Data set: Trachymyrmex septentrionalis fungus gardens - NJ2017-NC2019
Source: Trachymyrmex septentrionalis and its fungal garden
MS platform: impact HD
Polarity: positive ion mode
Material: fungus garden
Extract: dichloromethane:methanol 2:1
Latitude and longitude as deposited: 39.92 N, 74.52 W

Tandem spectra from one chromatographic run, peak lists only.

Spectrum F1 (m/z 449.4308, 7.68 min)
> 447.431; 5
> 447.357; 6
> 446.428; 7
> 432.446; 6
> 430.430; 10
> 429.423; 53
> 428.420; 100
> 149.110; 4
> 135.092; 7
> 95.056; 5

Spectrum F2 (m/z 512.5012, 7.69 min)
> 512.502; 16
> 510.564; 43
> 509.583; 100
> 484.376; 13
> 483.376; 30
> 296.318; 12
> 283.250; 20
> 256.251; 19
> 180.156; 12
> 135.093; 9

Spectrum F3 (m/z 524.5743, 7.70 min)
> 524.574; 100
> 522.595; 33
> 507.566; 4
> 506.562; 9
> 300.315; 3
> 297.323; 7
> 296.320; 37
> 272.282; 3
> 269.290; 8
> 268.287; 38

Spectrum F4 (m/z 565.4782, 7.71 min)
> 565.478; 100
> 563.464; 19
> 562.455; 6
> 548.579; 2
> 312.320; 3
> 311.284; 4
> 310.298; 7
> 307.216; 4
> 296.322; 5
> 267.256; 9

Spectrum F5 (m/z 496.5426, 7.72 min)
> 496.542; 100
> 494.562; 57
> 479.537; 6
> 478.530; 8
> 296.320; 22
> 272.282; 5
> 269.290; 5
> 268.286; 39
> 241.256; 3
> 240.254; 20

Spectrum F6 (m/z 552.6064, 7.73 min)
> 552.606; 100
> 550.623; 6
> 535.599; 4
> 534.595; 10
> 301.318; 2
> 300.315; 7
> 297.323; 13
> 296.320; 65
> 282.303; 3
> 268.288; 2

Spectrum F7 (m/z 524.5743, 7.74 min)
> 524.575; 100
> 522.595; 32
> 507.570; 3
> 506.563; 8
> 300.316; 3
> 297.324; 7
> 296.320; 32
> 272.281; 2
> 269.290; 8
> 268.287; 31

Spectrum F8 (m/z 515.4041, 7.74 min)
> 515.404; 100
> 513.498; 3
> 513.424; 2
> 512.503; 4
> 485.385; 3
> 484.382; 23
> 483.377; 63
> 283.252; 5
> 257.254; 2
> 256.251; 5

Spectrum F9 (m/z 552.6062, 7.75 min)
> 552.606; 100
> 550.626; 6
> 550.592; 4
> 535.597; 3
> 534.596; 9
> 515.406; 2
> 300.315; 6
> 297.323; 14
> 296.320; 59
> 282.303; 2

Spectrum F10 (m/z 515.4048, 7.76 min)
> 515.404; 100
> 513.504; 2
> 513.421; 2
> 512.500; 4
> 485.384; 3
> 484.381; 23
> 483.378; 60
> 283.250; 5
> 256.250; 6
> 228.216; 1

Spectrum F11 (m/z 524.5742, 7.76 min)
> 524.574; 100
> 522.594; 31
> 507.567; 3
> 506.563; 7
> 300.313; 4
> 297.324; 9
> 296.320; 35
> 272.283; 4
> 269.291; 8
> 268.287; 37

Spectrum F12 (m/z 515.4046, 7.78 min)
> 515.404; 100
> 512.497; 3
> 485.384; 4
> 484.381; 22
> 483.378; 63
> 283.252; 3
> 256.251; 3

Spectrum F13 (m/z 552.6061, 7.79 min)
> 552.606; 100
> 550.624; 5
> 550.593; 4
> 535.597; 3
> 534.596; 9
> 515.407; 3
> 300.315; 7
> 297.324; 14
> 296.320; 55
> 282.303; 2

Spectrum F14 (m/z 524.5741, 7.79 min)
> 524.574; 100
> 522.595; 30
> 507.567; 5
> 506.562; 10
> 300.314; 4
> 297.322; 10
> 296.320; 32
> 272.282; 4
> 269.291; 7
> 268.287; 37

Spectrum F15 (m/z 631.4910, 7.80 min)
> 631.491; 100
> 629.480; 4
> 629.374; 38
> 628.512; 2
> 530.373; 2
> 375.243; 4
> 321.231; 2
> 320.218; 3
> 319.214; 15
> 313.263; 4

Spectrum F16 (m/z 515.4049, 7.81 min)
> 515.404; 100
> 513.506; 2
> 512.504; 3
> 485.385; 4
> 484.382; 21
> 483.378; 59
> 471.416; 2
> 283.252; 3
> 256.248; 3

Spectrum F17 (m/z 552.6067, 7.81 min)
> 552.606; 100
> 550.625; 6
> 550.594; 4
> 535.600; 4
> 534.595; 9
> 515.407; 2
> 300.315; 6
> 297.324; 14
> 296.321; 54
> 282.304; 2

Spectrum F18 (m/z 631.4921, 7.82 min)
> 631.492; 100
> 629.501; 5
> 629.374; 46
> 586.435; 2
> 530.377; 4
> 474.306; 4
> 375.246; 7
> 320.218; 3
> 319.214; 16
> 313.266; 3

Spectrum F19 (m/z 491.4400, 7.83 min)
> 491.440; 100
> 489.424; 46
> 488.441; 3
> 478.527; 4
> 296.318; 9
> 289.239; 3
> 268.289; 11
> 240.254; 5
> 163.015; 4
> 95.056; 4

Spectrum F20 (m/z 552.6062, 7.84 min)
> 552.606; 100
> 550.623; 5
> 535.597; 3
> 534.596; 8
> 301.319; 1
> 300.314; 7
> 298.327; 2
> 297.324; 14
> 296.320; 58
> 282.303; 3

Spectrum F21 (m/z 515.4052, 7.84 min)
> 515.405; 100
> 513.508; 2
> 513.422; 3
> 512.501; 5
> 485.384; 4
> 484.382; 24
> 483.378; 58
> 471.414; 5
> 283.252; 6
> 256.250; 6

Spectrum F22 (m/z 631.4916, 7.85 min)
> 631.491; 100
> 629.511; 4
> 629.478; 4
> 629.372; 12
> 586.439; 5
> 530.372; 6
> 474.310; 8
> 375.244; 8
> 320.222; 4
> 319.213; 17

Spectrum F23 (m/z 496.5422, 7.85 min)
> 496.542; 100
> 494.562; 72
> 479.533; 5
> 478.531; 12
> 297.320; 5
> 296.321; 23
> 269.289; 9
> 268.286; 41
> 241.257; 6
> 240.254; 25

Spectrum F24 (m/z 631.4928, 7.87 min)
> 631.492; 100
> 629.549; 7
> 629.503; 11
> 586.437; 11
> 531.375; 7
> 530.373; 15
> 475.311; 6
> 474.309; 19
> 375.242; 9
> 319.214; 18

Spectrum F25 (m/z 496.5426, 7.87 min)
> 496.542; 100
> 494.562; 66
> 479.534; 4
> 478.529; 9
> 297.325; 6
> 296.321; 20
> 272.282; 3
> 269.289; 7
> 268.287; 41
> 240.254; 23

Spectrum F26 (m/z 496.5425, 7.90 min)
> 496.542; 100
> 494.563; 76
> 479.532; 4
> 478.533; 14
> 296.320; 24
> 272.282; 4
> 269.291; 7
> 268.287; 38
> 241.258; 4
> 240.254; 20

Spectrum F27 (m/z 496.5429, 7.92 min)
> 496.543; 100
> 494.563; 60
> 478.530; 10
> 297.323; 3
> 296.320; 24
> 272.283; 4
> 269.291; 6
> 268.287; 40
> 241.259; 4
> 240.255; 24

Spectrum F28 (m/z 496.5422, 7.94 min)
> 496.543; 100
> 494.563; 75
> 478.530; 10
> 297.323; 7
> 296.320; 19
> 269.292; 9
> 268.287; 44
> 244.249; 5
> 241.256; 4
> 240.253; 24

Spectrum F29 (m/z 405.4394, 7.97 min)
> 135.093; 6
> 111.091; 41
> 98.077; 8
> 97.072; 100
> 85.071; 19
> 84.059; 6
> 83.055; 51
> 81.038; 10
> 71.053; 7
> 69.037; 34

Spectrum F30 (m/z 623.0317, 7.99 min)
> 623.032; 100
> 620.707; 21
> 558.014; 29
> 540.004; 94
> 477.986; 36
> 475.990; 18
> 455.984; 19
> 415.966; 12
> 413.972; 15
> 393.964; 19

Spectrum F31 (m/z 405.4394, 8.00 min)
> 125.109; 12
> 111.090; 51
> 98.076; 13
> 97.072; 100
> 95.056; 13
> 85.070; 30
> 84.058; 6
> 83.054; 57
> 81.037; 8
> 69.037; 35

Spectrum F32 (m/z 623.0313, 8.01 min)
> 623.032; 100
> 620.705; 22
> 558.014; 31
> 540.004; 93
> 477.984; 38
> 475.987; 18
> 455.983; 17
> 415.964; 11
> 393.964; 21
> 331.945; 12

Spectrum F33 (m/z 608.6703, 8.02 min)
> 608.670; 100
> 606.657; 5
> 606.489; 4
> 605.482; 4
> 591.654; 3
> 590.659; 7
> 411.354; 3
> 353.386; 4
> 352.384; 14
> 296.321; 16

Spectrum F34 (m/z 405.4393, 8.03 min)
> 125.107; 19
> 111.090; 52
> 98.076; 19
> 97.072; 100
> 95.056; 7
> 85.070; 30
> 83.055; 69
> 71.052; 13
> 70.040; 5
> 69.036; 35

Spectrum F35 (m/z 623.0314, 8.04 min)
> 623.032; 100
> 620.707; 26
> 558.017; 32
> 540.005; 90
> 477.986; 38
> 475.990; 19
> 455.982; 20
> 413.972; 16
> 393.964; 21
> 331.943; 10

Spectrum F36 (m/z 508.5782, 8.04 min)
> 508.579; 100
> 296.320; 1
> 284.319; 3
> 283.252; 5
> 282.304; 2
> 268.293; 1
> 256.288; 2
> 256.250; 5
> 254.270; 3
> 95.055; 2

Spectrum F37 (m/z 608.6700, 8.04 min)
> 608.670; 100
> 606.656; 7
> 606.510; 3
> 605.487; 3
> 591.666; 3
> 590.658; 6
> 353.385; 4
> 352.387; 24
> 297.324; 4
> 296.320; 21

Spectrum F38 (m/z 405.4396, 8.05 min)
> 125.107; 12
> 111.090; 49
> 98.076; 8
> 97.072; 100
> 95.056; 6
> 85.070; 18
> 84.057; 5
> 83.054; 63
> 71.053; 9
> 69.037; 24

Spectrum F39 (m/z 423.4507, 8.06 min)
> 421.223; 11
> 125.106; 12
> 111.089; 72
> 98.076; 11
> 97.073; 100
> 85.070; 13
> 83.055; 92
> 81.038; 10
> 71.053; 19
> 69.037; 23

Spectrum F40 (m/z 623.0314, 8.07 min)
> 623.032; 88
> 620.709; 21
> 558.012; 25
> 540.004; 100
> 477.985; 31
> 475.990; 21
> 455.982; 18
> 415.966; 16
> 393.964; 22
> 331.944; 11

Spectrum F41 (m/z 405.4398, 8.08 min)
> 125.108; 10
> 111.089; 50
> 98.075; 5
> 97.072; 100
> 95.056; 5
> 85.071; 24
> 83.055; 61
> 81.039; 5
> 71.053; 12
> 69.037; 23

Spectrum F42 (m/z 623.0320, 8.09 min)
> 623.032; 100
> 620.706; 22
> 558.015; 31
> 540.004; 91
> 477.986; 35
> 475.993; 18
> 455.982; 17
> 415.967; 15
> 393.965; 22
> 289.930; 12

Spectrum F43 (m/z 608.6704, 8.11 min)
> 608.671; 100
> 606.657; 7
> 606.491; 3
> 605.480; 4
> 590.666; 4
> 353.387; 4
> 352.385; 19
> 300.319; 3
> 297.323; 6
> 296.321; 15

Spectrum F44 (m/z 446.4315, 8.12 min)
> 446.428; 11
> 444.415; 7
> 443.331; 2
> 430.428; 5
> 429.424; 44
> 428.420; 100
> 111.091; 2

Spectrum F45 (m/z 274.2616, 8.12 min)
> 274.261; 100
> 256.249; 28
> 255.236; 5
> 254.237; 6
> 230.118; 5
> 212.220; 8
> 106.060; 6
> 88.044; 11

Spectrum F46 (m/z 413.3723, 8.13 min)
> 413.371; 16
> 411.432; 70
> 411.360; 7
> 410.430; 100
> 368.381; 10
> 175.092; 11
> 123.055; 10
> 109.037; 31
> 97.037; 13
> 95.056; 9

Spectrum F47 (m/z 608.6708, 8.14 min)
> 608.671; 100
> 606.651; 4
> 605.465; 4
> 591.659; 3
> 590.657; 8
> 355.065; 3
> 353.391; 4
> 352.385; 18
> 297.324; 5
> 296.321; 22

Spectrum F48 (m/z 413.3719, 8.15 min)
> 413.371; 9
> 411.434; 76
> 410.429; 100
> 368.379; 10
> 175.091; 10
> 144.114; 4
> 130.099; 5
> 109.074; 6
> 109.037; 10
> 97.035; 4

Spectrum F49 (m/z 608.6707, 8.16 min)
> 608.671; 100
> 606.658; 6
> 605.490; 4
> 590.664; 5
> 355.059; 4
> 353.388; 4
> 352.386; 20
> 300.315; 3
> 297.326; 3
> 296.320; 20

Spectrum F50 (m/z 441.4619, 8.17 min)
> 428.420; 56
> 125.107; 15
> 111.089; 50
> 98.076; 10
> 97.072; 100
> 85.070; 14
> 84.058; 9
> 83.055; 56
> 71.053; 13
> 69.036; 20

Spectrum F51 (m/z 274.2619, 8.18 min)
> 274.261; 100
> 257.259; 5
> 256.248; 24
> 254.231; 19
> 230.233; 7
> 230.123; 5
> 212.222; 5
> 106.061; 6
> 102.062; 5
> 88.045; 6

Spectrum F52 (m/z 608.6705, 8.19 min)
> 608.671; 100
> 606.653; 6
> 605.510; 4
> 590.661; 7
> 355.060; 4
> 353.390; 5
> 352.385; 23
> 297.324; 5
> 296.320; 22
> 285.000; 3

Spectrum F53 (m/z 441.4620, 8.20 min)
> 428.422; 60
> 125.107; 17
> 111.089; 54
> 109.075; 8
> 98.075; 16
> 97.072; 100
> 85.070; 23
> 83.054; 56
> 71.052; 9
> 69.036; 22

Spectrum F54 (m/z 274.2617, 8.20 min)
> 274.261; 100
> 272.247; 6
> 256.252; 13
> 254.234; 22
> 230.124; 7
> 212.220; 7
> 106.058; 5
> 102.061; 5
> 88.047; 13
> 70.032; 6

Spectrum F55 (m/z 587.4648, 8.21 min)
> 587.465; 100
> 585.511; 20
> 585.469; 20
> 584.497; 6
> 566.542; 5
> 558.018; 8
> 332.219; 11
> 331.214; 47
> 283.250; 5
> 109.074; 5

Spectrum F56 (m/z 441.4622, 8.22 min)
> 428.423; 70
> 125.107; 19
> 112.094; 10
> 111.090; 63
> 98.076; 13
> 97.072; 100
> 85.070; 30
> 83.054; 58
> 71.053; 17
> 69.037; 30

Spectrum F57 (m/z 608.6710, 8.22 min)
> 608.671; 100
> 606.661; 4
> 606.502; 4
> 605.505; 5
> 605.476; 5
> 590.659; 8
> 355.065; 5
> 352.385; 21
> 296.321; 19
> 284.996; 4

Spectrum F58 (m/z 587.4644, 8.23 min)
> 587.463; 100
> 585.519; 20
> 585.451; 22
> 584.604; 6
> 584.500; 9
> 558.012; 9
> 332.218; 19
> 331.216; 58
> 168.118; 7
> 149.111; 5

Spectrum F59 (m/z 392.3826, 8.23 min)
> 392.381; 86
> 365.390; 17
> 364.386; 100
> 335.173; 8
> 292.287; 10
> 182.136; 25
> 155.142; 7
> 154.137; 77
> 140.124; 6
> 110.071; 7

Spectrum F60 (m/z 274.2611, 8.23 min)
> 274.261; 100
> 256.249; 14
> 254.233; 9
> 230.124; 6
> 212.224; 7
> 106.058; 14
> 102.064; 7
> 100.047; 6
> 88.046; 7

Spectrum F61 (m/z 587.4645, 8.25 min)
> 587.462; 100
> 585.599; 4
> 585.484; 11
> 584.580; 3
> 584.512; 6
> 558.012; 5
> 411.348; 3
> 332.221; 10
> 331.214; 64
> 168.118; 7

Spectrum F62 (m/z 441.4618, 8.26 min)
> 439.405; 6
> 439.227; 8
> 438.501; 7
> 428.419; 87
> 125.106; 9
> 111.090; 46
> 97.072; 100
> 85.071; 26
> 83.054; 45
> 69.036; 33

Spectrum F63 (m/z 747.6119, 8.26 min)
> 747.614; 100
> 745.593; 6
> 745.548; 8
> 744.595; 2
> 744.550; 2
> 663.459; 1
> 615.398; 2
> 433.302; 2
> 335.209; 2
> 83.030; 2

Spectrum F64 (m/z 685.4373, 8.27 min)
> 685.437; 100

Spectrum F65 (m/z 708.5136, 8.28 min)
> 665.458; 9
> 664.458; 33
> 663.453; 70
> 608.395; 43
> 607.391; 89
> 552.331; 37
> 551.327; 100
> 496.267; 24
> 495.263; 85
> 439.197; 14

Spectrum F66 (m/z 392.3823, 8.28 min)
> 392.383; 96
> 365.389; 19
> 364.387; 100
> 292.284; 12
> 182.135; 19
> 168.154; 7
> 155.141; 11
> 154.137; 69
> 109.075; 7
> 81.038; 6

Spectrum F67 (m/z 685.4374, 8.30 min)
> 685.437; 100

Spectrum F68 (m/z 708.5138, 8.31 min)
> 664.457; 38
> 663.455; 69
> 609.398; 9
> 608.394; 42
> 607.391; 97
> 552.330; 40
> 551.327; 100
> 496.266; 30
> 495.263; 89
> 439.198; 16

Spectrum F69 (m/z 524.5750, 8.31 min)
> 524.574; 100
> 522.594; 25
> 507.564; 4
> 506.564; 10
> 300.316; 4
> 297.323; 9
> 296.320; 38
> 272.280; 3
> 269.291; 10
> 268.287; 39

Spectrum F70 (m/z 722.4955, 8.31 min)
> 686.441; 32
> 685.437; 100
> 664.459; 6
> 663.454; 11
> 608.395; 8
> 607.391; 17
> 552.331; 8
> 551.327; 21
> 496.268; 6
> 495.263; 18

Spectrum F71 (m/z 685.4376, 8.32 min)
> 685.437; 100

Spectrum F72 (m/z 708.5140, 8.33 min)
> 664.458; 39
> 663.454; 71
> 609.400; 10
> 608.394; 44
> 607.391; 98
> 552.331; 39
> 551.327; 100
> 496.267; 31
> 495.263; 87
> 439.199; 16

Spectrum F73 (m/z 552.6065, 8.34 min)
> 552.607; 100
> 550.625; 8
> 535.602; 4
> 534.595; 10
> 324.351; 1
> 301.317; 1
> 300.314; 7
> 297.324; 12
> 296.320; 55
> 282.304; 2

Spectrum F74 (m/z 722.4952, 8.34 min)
> 686.441; 33
> 685.437; 100
> 664.459; 6
> 663.454; 11
> 608.394; 8
> 607.391; 18
> 552.332; 8
> 551.327; 22
> 496.267; 6
> 495.262; 20

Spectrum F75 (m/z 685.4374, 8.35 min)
> 685.437; 100

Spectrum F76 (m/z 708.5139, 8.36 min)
> 665.462; 9
> 664.459; 39
> 663.455; 73
> 608.394; 47
> 607.391; 100
> 552.331; 41
> 551.327; 98
> 496.267; 30
> 495.263; 92
> 439.199; 16

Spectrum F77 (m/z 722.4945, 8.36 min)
> 686.441; 32
> 685.437; 100
> 664.458; 6
> 663.454; 11
> 608.395; 8
> 607.391; 18
> 552.331; 8
> 551.327; 21
> 496.266; 7
> 495.262; 18

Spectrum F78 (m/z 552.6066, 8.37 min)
> 552.607; 100
> 550.626; 8
> 535.604; 4
> 534.595; 8
> 324.353; 2
> 300.315; 7
> 298.331; 1
> 297.323; 12
> 296.320; 49
> 268.288; 1

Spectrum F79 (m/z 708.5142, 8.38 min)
> 665.462; 9
> 664.458; 33
> 663.454; 71
> 608.394; 42
> 607.391; 93
> 552.330; 41
> 551.328; 100
> 496.268; 30
> 495.263; 94
> 439.199; 19

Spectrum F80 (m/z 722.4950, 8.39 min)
> 686.440; 32
> 685.437; 100
> 664.458; 6
> 663.454; 13
> 608.394; 9
> 607.391; 20
> 552.330; 9
> 551.327; 24
> 496.267; 7
> 495.263; 21

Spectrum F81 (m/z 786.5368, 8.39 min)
> 664.461; 12
> 663.455; 24
> 608.395; 14
> 607.391; 34
> 552.329; 12
> 551.327; 31
> 496.268; 8
> 495.263; 27
> 125.061; 10
> 124.061; 100

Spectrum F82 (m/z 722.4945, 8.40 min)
> 686.441; 32
> 685.437; 100
> 664.458; 9
> 663.454; 15
> 608.395; 10
> 607.391; 23
> 552.331; 10
> 551.327; 27
> 496.267; 9
> 495.264; 28

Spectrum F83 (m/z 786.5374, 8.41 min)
> 664.457; 12
> 663.455; 25
> 608.393; 12
> 607.391; 37
> 552.330; 13
> 551.327; 36
> 496.266; 8
> 495.263; 25
> 125.062; 11
> 124.062; 100

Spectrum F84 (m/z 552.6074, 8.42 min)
> 552.606; 100
> 550.623; 10
> 535.597; 2
> 534.597; 8
> 301.318; 2
> 300.316; 7
> 297.323; 14
> 296.320; 54
> 282.306; 3
> 268.286; 2

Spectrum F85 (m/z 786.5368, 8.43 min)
> 664.457; 11
> 663.455; 21
> 608.394; 14
> 607.391; 31
> 552.331; 12
> 551.327; 32
> 496.266; 10
> 495.263; 26
> 125.062; 9
> 124.062; 100

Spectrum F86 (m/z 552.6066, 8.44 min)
> 552.607; 100
> 550.624; 8
> 535.598; 3
> 534.595; 7
> 301.320; 3
> 300.315; 4
> 298.327; 2
> 297.323; 13
> 296.320; 49
> 282.306; 2

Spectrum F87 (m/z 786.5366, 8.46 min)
> 664.457; 10
> 663.455; 20
> 608.393; 13
> 607.391; 31
> 552.330; 12
> 551.327; 32
> 496.267; 8
> 495.263; 26
> 125.062; 10
> 124.061; 100

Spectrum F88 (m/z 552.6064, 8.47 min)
> 552.606; 100
> 550.630; 8
> 535.599; 3
> 534.596; 8
> 301.317; 2
> 300.315; 5
> 297.324; 11
> 296.320; 50
> 282.302; 3
> 268.287; 2

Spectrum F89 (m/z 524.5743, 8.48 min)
> 524.574; 100
> 522.594; 18
> 507.563; 3
> 506.563; 9
> 297.323; 11
> 296.321; 30
> 282.303; 2
> 272.284; 3
> 269.290; 6
> 268.287; 33

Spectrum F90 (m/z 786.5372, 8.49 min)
> 664.458; 12
> 663.456; 23
> 608.394; 13
> 607.391; 34
> 552.331; 12
> 551.328; 34
> 496.267; 8
> 495.263; 26
> 125.063; 10
> 124.062; 100

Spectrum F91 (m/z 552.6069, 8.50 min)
> 552.606; 100
> 550.626; 7
> 535.600; 3
> 534.597; 7
> 300.316; 6
> 298.324; 1
> 297.324; 9
> 296.320; 52
> 282.307; 3
> 268.290; 2

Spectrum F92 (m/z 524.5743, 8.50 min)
> 524.574; 100
> 522.595; 19
> 507.566; 5
> 506.563; 6
> 300.318; 4
> 297.323; 8
> 296.320; 32
> 272.285; 3
> 269.290; 5
> 268.287; 31

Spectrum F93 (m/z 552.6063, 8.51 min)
> 552.607; 100
> 550.622; 7
> 550.594; 6
> 535.598; 5
> 534.592; 8
> 324.353; 2
> 300.315; 6
> 297.324; 15
> 296.320; 60
> 282.305; 2

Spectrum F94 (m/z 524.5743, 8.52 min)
> 524.574; 100
> 522.596; 24
> 507.567; 3
> 506.565; 9
> 300.314; 2
> 297.324; 9
> 296.320; 31
> 272.283; 2
> 269.291; 6
> 268.287; 30

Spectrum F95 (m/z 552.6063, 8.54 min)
> 552.606; 100
> 550.627; 6
> 550.594; 4
> 535.596; 4
> 534.597; 8
> 324.352; 1
> 300.315; 6
> 297.324; 13
> 296.320; 60
> 282.304; 3

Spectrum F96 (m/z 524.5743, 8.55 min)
> 524.573; 100
> 522.596; 25
> 507.568; 4
> 506.562; 9
> 300.313; 4
> 297.324; 9
> 296.320; 36
> 272.281; 3
> 269.291; 7
> 268.287; 37

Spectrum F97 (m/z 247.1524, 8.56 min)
> 189.094; 3
> 165.092; 5
> 149.067; 3
> 148.064; 21
> 125.067; 8
> 124.061; 100
> 107.034; 11

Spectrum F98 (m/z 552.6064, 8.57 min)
> 552.605; 100
> 550.624; 5
> 550.596; 4
> 535.601; 4
> 534.594; 8
> 300.315; 6
> 297.324; 13
> 296.320; 58
> 282.302; 3
> 268.287; 2

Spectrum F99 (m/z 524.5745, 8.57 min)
> 524.574; 100
> 522.594; 26
> 507.566; 4
> 506.562; 8
> 300.315; 3
> 297.324; 7
> 296.321; 34
> 272.282; 4
> 269.290; 6
> 268.287; 33

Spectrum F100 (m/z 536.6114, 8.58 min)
> 536.610; 100
> 534.593; 2
> 311.284; 1
> 296.318; 2
> 284.318; 3
> 284.284; 1
> 283.259; 1
> 282.302; 2
> 282.268; 4
> 256.247; 2

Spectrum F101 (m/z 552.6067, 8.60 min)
> 552.606; 100
> 550.627; 5
> 535.599; 4
> 534.595; 8
> 324.352; 1
> 300.316; 8
> 297.323; 15
> 296.320; 59
> 282.302; 3
> 268.288; 1

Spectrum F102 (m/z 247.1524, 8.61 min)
> 189.093; 5
> 165.091; 11
> 148.064; 21
> 125.065; 3
> 124.062; 100
> 108.034; 2
> 107.034; 7
> 83.028; 3

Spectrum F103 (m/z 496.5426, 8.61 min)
> 496.543; 100
> 494.562; 76
> 479.535; 5
> 478.531; 12
> 297.324; 5
> 296.320; 20
> 272.281; 3
> 269.289; 8
> 268.287; 33
> 240.254; 22

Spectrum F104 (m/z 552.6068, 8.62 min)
> 552.607; 100
> 550.625; 5
> 535.598; 3
> 534.597; 8
> 301.319; 2
> 300.316; 6
> 297.324; 15
> 296.320; 59
> 282.303; 3
> 268.287; 2

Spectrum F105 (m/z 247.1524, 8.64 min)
> 189.096; 4
> 165.093; 11
> 148.065; 19
> 125.063; 3
> 124.062; 100
> 107.033; 11
> 83.030; 5
> 66.001; 2

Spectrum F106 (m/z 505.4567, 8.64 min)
> 505.456; 100
> 503.440; 31
> 503.333; 2
> 503.273; 2
> 502.395; 2
> 437.196; 3
> 285.329; 2
> 284.320; 4
> 256.287; 4
> 121.077; 2

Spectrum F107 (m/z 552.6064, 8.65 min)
> 552.606; 100
> 550.621; 5
> 535.598; 4
> 534.595; 8
> 301.319; 1
> 300.316; 7
> 298.327; 1
> 297.324; 12
> 296.320; 57
> 282.304; 2

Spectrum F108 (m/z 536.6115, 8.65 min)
> 536.612; 100
> 311.281; 2
> 299.294; 2
> 284.320; 4
> 284.283; 1
> 283.268; 3
> 282.303; 2
> 282.268; 14
> 281.284; 2
> 256.250; 3

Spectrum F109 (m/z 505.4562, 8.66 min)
> 505.456; 100
> 503.439; 53
> 503.383; 3
> 503.273; 5
> 502.431; 5
> 284.324; 9
> 256.283; 3
> 251.110; 4
> 221.114; 3
> 205.116; 3

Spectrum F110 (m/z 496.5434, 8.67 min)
> 496.543; 100
> 494.563; 71
> 479.530; 5
> 478.534; 6
> 296.321; 20
> 272.281; 3
> 269.289; 9
> 268.287; 33
> 241.258; 5
> 240.253; 26

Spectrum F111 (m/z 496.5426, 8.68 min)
> 496.542; 100
> 494.562; 77
> 479.537; 6
> 478.532; 11
> 297.323; 4
> 296.320; 21
> 269.290; 9
> 268.287; 45
> 241.256; 4
> 240.255; 27

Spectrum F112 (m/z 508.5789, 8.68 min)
> 508.579; 100
> 506.460; 8
> 505.455; 13
> 311.287; 1
> 296.320; 3
> 284.319; 2
> 283.251; 2
> 256.286; 2
> 256.249; 4
> 254.270; 2

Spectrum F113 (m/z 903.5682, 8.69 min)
> 903.569; 100
> 901.551; 12
> 887.568; 17
> 886.558; 37
> 885.561; 42
> 607.282; 14
> 606.285; 39
> 521.246; 14
> 520.243; 40
> 519.236; 15

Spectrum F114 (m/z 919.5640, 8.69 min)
> 919.562; 100
> 902.556; 19
> 901.548; 29
> 678.307; 17
> 677.292; 22
> 622.284; 16
> 593.270; 12
> 592.264; 28
> 591.261; 86
> 578.290; 15

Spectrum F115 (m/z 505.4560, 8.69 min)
> 505.455; 100
> 503.431; 6
> 503.333; 4
> 503.282; 3
> 484.454; 2
> 296.322; 3
> 285.325; 3
> 284.323; 4
> 256.286; 7
> 95.056; 3

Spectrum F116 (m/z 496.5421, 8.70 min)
> 496.541; 100
> 494.562; 82
> 479.531; 4
> 478.530; 10
> 297.325; 7
> 296.319; 24
> 272.284; 4
> 269.293; 8
> 268.287; 47
> 240.254; 23

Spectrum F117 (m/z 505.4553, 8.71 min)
> 505.455; 100
> 503.434; 3
> 503.293; 3
> 502.458; 4
> 296.323; 4
> 284.320; 5
> 256.286; 4
> 254.270; 2
> 123.091; 3

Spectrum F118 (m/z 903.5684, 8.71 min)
> 903.565; 100
> 886.563; 29
> 885.556; 36
> 607.286; 12
> 606.283; 36
> 575.268; 10
> 521.247; 10
> 520.243; 40
> 519.238; 12
> 492.251; 9
